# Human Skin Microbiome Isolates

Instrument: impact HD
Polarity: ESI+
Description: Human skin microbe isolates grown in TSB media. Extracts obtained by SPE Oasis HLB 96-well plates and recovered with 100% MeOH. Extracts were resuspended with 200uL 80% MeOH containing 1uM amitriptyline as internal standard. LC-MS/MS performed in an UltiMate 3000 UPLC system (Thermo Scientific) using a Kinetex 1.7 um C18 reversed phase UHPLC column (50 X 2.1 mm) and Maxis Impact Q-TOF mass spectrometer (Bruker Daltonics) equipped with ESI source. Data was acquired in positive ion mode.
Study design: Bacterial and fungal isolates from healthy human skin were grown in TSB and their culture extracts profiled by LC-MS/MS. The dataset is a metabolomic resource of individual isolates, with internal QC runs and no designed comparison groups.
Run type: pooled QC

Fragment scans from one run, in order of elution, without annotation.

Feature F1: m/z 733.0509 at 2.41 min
m/z 115.0082, intensità 101
m/z 130.9749, intensità 262
m/z 148.9879, intensità 205
m/z 167.0014, intensità 104
m/z 223.0324, intensità 22
m/z 377.0101, intensità 393
m/z 386.0144, intensità 96
m/z 397.0228, intensità 50
m/z 602.0260, intensità 100
m/z 622.0291, intensità 671
m/z 623.0300, intensità 68
m/z 640.9959, intensità 27
m/z 644.0109, intensità 1000
m/z 645.0156, intensità 141

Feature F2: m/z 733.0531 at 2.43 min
m/z 115.0083, intensità 81
m/z 130.9751, intensità 285
m/z 148.9881, intensità 205
m/z 167.0006, intensità 74
m/z 377.0083, intensità 407
m/z 386.0148, intensità 112
m/z 397.0209, intensità 54
m/z 602.0231, intensità 70
m/z 622.0283, intensità 717
m/z 623.0341, intensità 135
m/z 624.0338, intensità 25
m/z 640.9986, intensità 31
m/z 644.0112, intensità 1000
m/z 645.0152, intensità 99

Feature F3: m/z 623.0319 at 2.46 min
m/z 289.9312, intensità 57
m/z 331.9442, intensità 95
m/z 351.9507, intensità 69
m/z 393.9639, intensità 185
m/z 413.9712, intensità 123
m/z 415.9671, intensità 114
m/z 455.9820, intensità 185
m/z 457.9791, intensità 49
m/z 475.9910, intensità 198
m/z 477.9857, intensità 317
m/z 540.0038, intensità 931
m/z 541.0076, intensità 85
m/z 558.0151, intensità 288
m/z 623.0318, intensità 1000

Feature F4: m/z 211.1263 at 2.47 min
m/z 70.0299, intensità 558
m/z 72.0101, intensità 109
m/z 86.0640, intensità 238
m/z 92.9892, intensità 138
m/z 98.0296, intensità 453
m/z 114.0631, intensità 300
m/z 122.9956, intensità 228
m/z 134.9969, intensità 164
m/z 138.1018, intensità 562
m/z 153.0408, intensità 130
m/z 154.0503, intensità 1000
m/z 155.1298, intensità 150
m/z 183.1276, intensità 345
m/z 211.1251, intensità 617

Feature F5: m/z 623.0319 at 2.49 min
m/z 289.9310, intensità 70
m/z 331.9454, intensità 112
m/z 351.9514, intensità 94
m/z 393.9642, intensità 241
m/z 413.9706, intensità 130
m/z 415.9671, intensità 138
m/z 455.9829, intensità 193
m/z 457.9791, intensità 57
m/z 475.9899, intensità 219
m/z 477.9857, intensità 391
m/z 540.0045, intensità 996
m/z 541.0054, intensità 104
m/z 558.0158, intensità 321
m/z 623.0320, intensità 1000

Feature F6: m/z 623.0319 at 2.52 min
m/z 289.9312, intensità 64
m/z 331.9438, intensità 115
m/z 351.9501, intensità 88
m/z 393.9637, intensità 216
m/z 413.9707, intensità 146
m/z 415.9672, intensità 123
m/z 455.9829, intensità 205
m/z 457.9785, intensità 70
m/z 475.9902, intensità 212
m/z 477.9856, intensità 369
m/z 540.0044, intensità 999
m/z 541.0076, intensità 102
m/z 558.0153, intensità 300
m/z 623.0313, intensità 1000

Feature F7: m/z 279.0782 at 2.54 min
m/z 92.0179, intensità 271
m/z 95.0293, intensità 54
m/z 108.0152, intensità 655
m/z 109.0185, intensità 30
m/z 122.0437, intensità 106
m/z 124.0598, intensità 1000
m/z 125.0456, intensità 34
m/z 125.0624, intensità 65
m/z 155.9881, intensità 452
m/z 186.0129, intensità 302
m/z 204.0253, intensità 567
m/z 205.0283, intensità 41
m/z 213.0957, intensità 208
m/z 279.0783, intensità 129

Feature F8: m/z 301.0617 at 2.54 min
m/z 130.9752, intensità 57
m/z 145.0363, intensità 104
m/z 146.0437, intensità 122
m/z 155.9877, intensità 53
m/z 180.0251, intensità 47
m/z 198.0397, intensità 40
m/z 226.0129, intensità 53
m/z 301.0616, intensità 1000

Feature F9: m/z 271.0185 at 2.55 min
m/z 65.0024, intensità 51
m/z 80.0158, intensità 26
m/z 92.0177, intensità 504
m/z 93.0205, intensità 19
m/z 108.0152, intensità 1000
m/z 109.0182, intensità 49
m/z 110.0309, intensità 58
m/z 115.9995, intensità 138
m/z 130.9760, intensità 24
m/z 148.9879, intensità 24
m/z 155.9880, intensità 746
m/z 156.9906, intensità 35
m/z 157.9839, intensità 23
m/z 271.0183, intensità 22

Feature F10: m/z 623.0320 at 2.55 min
m/z 289.9313, intensità 56
m/z 331.9441, intensità 113
m/z 351.9510, intensità 92
m/z 393.9637, intensità 204
m/z 413.9711, intensità 128
m/z 415.9663, intensità 119
m/z 455.9828, intensità 188
m/z 457.9786, intensità 61
m/z 475.9897, intensità 208
m/z 477.9850, intensità 352
m/z 540.0045, intensità 913
m/z 541.0068, intensità 90
m/z 558.0148, intensità 320
m/z 623.0318, intensità 1000

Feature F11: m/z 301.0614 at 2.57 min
m/z 120.9340, intensità 36
m/z 130.9724, intensità 60
m/z 145.0366, intensità 174
m/z 155.9883, intensità 65
m/z 164.9620, intensità 47
m/z 180.0285, intensità 35
m/z 206.9785, intensità 39
m/z 207.9960, intensità 71
m/z 226.0075, intensità 98
m/z 279.0759, intensità 43
m/z 301.0621, intensità 1000

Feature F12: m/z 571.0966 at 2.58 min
m/z 146.0438, intensità 12
m/z 155.9886, intensità 18
m/z 204.0254, intensità 17
m/z 226.0087, intensità 28
m/z 279.0785, intensità 53
m/z 293.0014, intensità 163
m/z 294.0030, intensità 21
m/z 294.9993, intensità 14
m/z 301.0613, intensità 1000
m/z 302.0638, intensità 183
m/z 303.0597, intensità 50
m/z 319.0737, intensità 12
m/z 344.9907, intensità 19
m/z 363.0019, intensità 30

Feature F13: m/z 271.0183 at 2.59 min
m/z 65.0021, intensità 48
m/z 80.0160, intensità 27
m/z 92.0178, intensità 531
m/z 93.0210, intensità 30
m/z 96.0131, intensità 14
m/z 108.0152, intensità 1000
m/z 109.0183, intensità 53
m/z 110.0308, intensità 59
m/z 115.9995, intensità 130
m/z 155.9880, intensità 688
m/z 156.9909, intensità 31
m/z 157.9845, intensità 24
m/z 177.9537, intensità 15
m/z 271.0178, intensità 14

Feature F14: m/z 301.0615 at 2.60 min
m/z 108.0144, intensità 71
m/z 130.9750, intensità 97
m/z 134.9987, intensità 42
m/z 145.0354, intensità 121
m/z 155.9919, intensità 46
m/z 164.9617, intensità 85
m/z 197.1068, intensità 77
m/z 206.9785, intensità 54
m/z 226.0108, intensità 125
m/z 271.0290, intensità 56
m/z 301.0612, intensità 1000

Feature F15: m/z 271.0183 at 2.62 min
m/z 65.0024, intensità 39
m/z 80.0155, intensità 27
m/z 92.0178, intensità 494
m/z 93.0214, intensità 25
m/z 108.0151, intensità 1000
m/z 109.0187, intensità 49
m/z 110.0308, intensità 60
m/z 115.9994, intensità 127
m/z 130.9757, intensità 10
m/z 155.9880, intensità 708
m/z 156.9913, intensità 34
m/z 157.9846, intensità 23
m/z 177.9532, intensità 19
m/z 271.0175, intensità 12

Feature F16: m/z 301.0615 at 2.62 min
m/z 130.9769, intensità 42
m/z 145.0370, intensità 141
m/z 146.0445, intensità 83
m/z 148.9890, intensità 39
m/z 155.9875, intensità 74
m/z 164.9635, intensità 42
m/z 186.0089, intensità 41
m/z 204.0212, intensità 48
m/z 211.0761, intensità 42
m/z 226.0099, intensità 103
m/z 279.0804, intensità 76
m/z 301.0614, intensità 1000

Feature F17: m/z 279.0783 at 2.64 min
m/z 92.0178, intensità 285
m/z 95.0293, intensità 51
m/z 108.0151, intensità 671
m/z 109.0186, intensità 37
m/z 110.0312, intensità 41
m/z 122.0438, intensità 93
m/z 124.0599, intensità 1000
m/z 125.0445, intensità 34
m/z 125.0623, intensità 59
m/z 155.9879, intensità 397
m/z 186.0127, intensità 258
m/z 204.0251, intensità 465
m/z 213.0953, intensità 205
m/z 279.0782, intensità 88

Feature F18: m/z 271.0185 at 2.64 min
m/z 65.0026, intensità 49
m/z 80.0158, intensità 22
m/z 92.0180, intensità 533
m/z 93.0218, intensità 28
m/z 108.0152, intensità 1000
m/z 109.0180, intensità 53
m/z 110.0310, intensità 73
m/z 115.9995, intensità 110
m/z 130.9747, intensità 27
m/z 148.9885, intensità 25
m/z 155.9880, intensità 628
m/z 156.9911, intensità 21
m/z 157.9848, intensità 15
m/z 177.9534, intensità 21

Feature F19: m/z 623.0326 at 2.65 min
m/z 289.9315, intensità 65
m/z 331.9431, intensità 117
m/z 351.9517, intensità 80
m/z 393.9630, intensità 220
m/z 413.9704, intensità 139
m/z 415.9664, intensità 117
m/z 455.9828, intensità 183
m/z 457.9776, intensità 60
m/z 475.9894, intensità 196
m/z 477.9851, intensità 349
m/z 540.0045, intensità 974
m/z 541.0067, intensità 74
m/z 558.0146, intensità 328
m/z 623.0319, intensità 1000

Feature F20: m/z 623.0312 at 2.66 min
m/z 289.9312, intensità 86
m/z 331.9446, intensità 120
m/z 351.9506, intensità 97
m/z 393.9637, intensità 248
m/z 413.9714, intensità 137
m/z 415.9673, intensità 141
m/z 455.9831, intensità 213
m/z 457.9782, intensità 67
m/z 475.9895, intensità 241
m/z 477.9857, intensità 397
m/z 540.0038, intensità 1000
m/z 541.0062, intensità 94
m/z 558.0155, intensità 328
m/z 623.0314, intensità 925

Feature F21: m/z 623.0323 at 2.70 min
m/z 289.9309, intensità 60
m/z 331.9444, intensità 121
m/z 351.9507, intensità 83
m/z 393.9638, intensità 216
m/z 413.9705, intensità 147
m/z 415.9659, intensità 130
m/z 455.9833, intensità 198
m/z 457.9781, intensità 65
m/z 475.9893, intensità 215
m/z 477.9857, intensità 347
m/z 540.0039, intensità 1000
m/z 541.0051, intensità 89
m/z 558.0152, intensità 328
m/z 623.0313, intensità 990

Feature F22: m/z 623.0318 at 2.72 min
m/z 289.9319, intensità 64
m/z 331.9438, intensità 100
m/z 351.9513, intensità 81
m/z 393.9641, intensità 205
m/z 413.9714, intensità 140
m/z 415.9667, intensità 125
m/z 455.9826, intensità 200
m/z 457.9794, intensità 62
m/z 475.9893, intensità 199
m/z 477.9857, intensità 355
m/z 540.0035, intensità 925
m/z 541.0052, intensità 95
m/z 558.0154, intensità 338
m/z 623.0317, intensità 1000

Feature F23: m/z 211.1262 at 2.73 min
m/z 70.0297, intensità 451
m/z 86.0631, intensità 154
m/z 92.9881, intensità 124
m/z 98.0292, intensità 350
m/z 104.9827, intensità 100
m/z 114.0628, intensità 494
m/z 122.9960, intensità 140
m/z 134.9969, intensità 126
m/z 138.1028, intensità 665
m/z 154.0507, intensità 1000
m/z 155.1308, intensità 138
m/z 166.1006, intensità 99
m/z 183.1282, intensità 333
m/z 211.1259, intensità 703

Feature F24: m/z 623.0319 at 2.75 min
m/z 289.9318, intensità 61
m/z 331.9437, intensità 124
m/z 351.9514, intensità 91
m/z 393.9639, intensità 214
m/z 413.9712, intensità 140
m/z 415.9662, intensità 137
m/z 455.9825, intensità 174
m/z 457.9795, intensità 58
m/z 475.9900, intensità 222
m/z 477.9858, intensità 355
m/z 540.0042, intensità 1000
m/z 541.0082, intensità 85
m/z 558.0162, intensità 310
m/z 623.0317, intensità 940

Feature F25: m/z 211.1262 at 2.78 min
m/z 70.0295, intensità 554
m/z 72.0095, intensità 89
m/z 86.0637, intensità 190
m/z 98.0290, intensità 472
m/z 104.9824, intensità 102
m/z 114.0630, intensità 421
m/z 122.9966, intensità 135
m/z 127.0605, intensità 132
m/z 134.9973, intensità 229
m/z 138.1012, intensità 612
m/z 154.0502, intensità 1000
m/z 155.1304, intensità 131
m/z 183.1280, intensità 395
m/z 211.1260, intensità 851

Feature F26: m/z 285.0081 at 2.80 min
m/z 65.0029, intensità 40
m/z 68.0133, intensità 16
m/z 80.0159, intensità 23
m/z 92.0178, intensità 488
m/z 93.0214, intensità 28
m/z 108.0150, intensità 1000
m/z 109.0185, intensità 51
m/z 110.0306, intensità 62
m/z 129.9901, intensità 104
m/z 130.9749, intensità 17
m/z 131.9874, intensità 24
m/z 155.9879, intensità 801
m/z 156.9915, intensità 37
m/z 157.9844, intensità 28

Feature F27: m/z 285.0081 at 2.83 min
m/z 65.0024, intensità 51
m/z 68.0136, intensità 15
m/z 80.0155, intensità 28
m/z 92.0177, intensità 495
m/z 93.0212, intensità 28
m/z 96.0132, intensità 13
m/z 108.0150, intensità 1000
m/z 109.0185, intensità 52
m/z 110.0308, intensità 63
m/z 129.9902, intensità 98
m/z 131.9871, intensità 31
m/z 155.9880, intensità 673
m/z 156.9906, intensità 29
m/z 157.9846, intensità 23

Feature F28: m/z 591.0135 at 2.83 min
m/z 108.0148, intensità 32
m/z 155.9878, intensità 217
m/z 285.0081, intensità 108
m/z 287.0049, intensità 41
m/z 306.9911, intensità 1000
m/z 307.9942, intensità 120
m/z 308.9885, intensità 347
m/z 309.9914, intensità 34
m/z 325.0038, intensità 32
m/z 340.9680, intensità 43
m/z 358.9804, intensità 88
m/z 360.9789, intensità 40
m/z 376.9912, intensità 119
m/z 378.9895, intensità 47

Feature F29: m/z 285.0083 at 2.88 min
m/z 65.0025, intensità 51
m/z 68.0135, intensità 14
m/z 80.0158, intensità 31
m/z 92.0178, intensità 497
m/z 93.0218, intensità 25
m/z 96.0138, intensità 19
m/z 108.0151, intensità 1000
m/z 109.0189, intensità 50
m/z 110.0309, intensità 67
m/z 129.9903, intensità 101
m/z 131.9880, intensità 23
m/z 155.9881, intensità 649
m/z 156.9913, intensità 29
m/z 157.9846, intensità 18

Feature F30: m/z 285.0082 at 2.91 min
m/z 65.0021, intensità 54
m/z 92.0178, intensità 569
m/z 93.0227, intensità 34
m/z 108.0150, intensità 1000
m/z 109.0185, intensità 42
m/z 110.0303, intensità 52
m/z 129.9903, intensità 77
m/z 130.9745, intensità 97
m/z 131.9875, intensità 51
m/z 148.9881, intensità 92
m/z 155.9886, intensità 648
m/z 156.9904, intensità 32
m/z 157.9853, intensità 47
m/z 191.0034, intensità 36
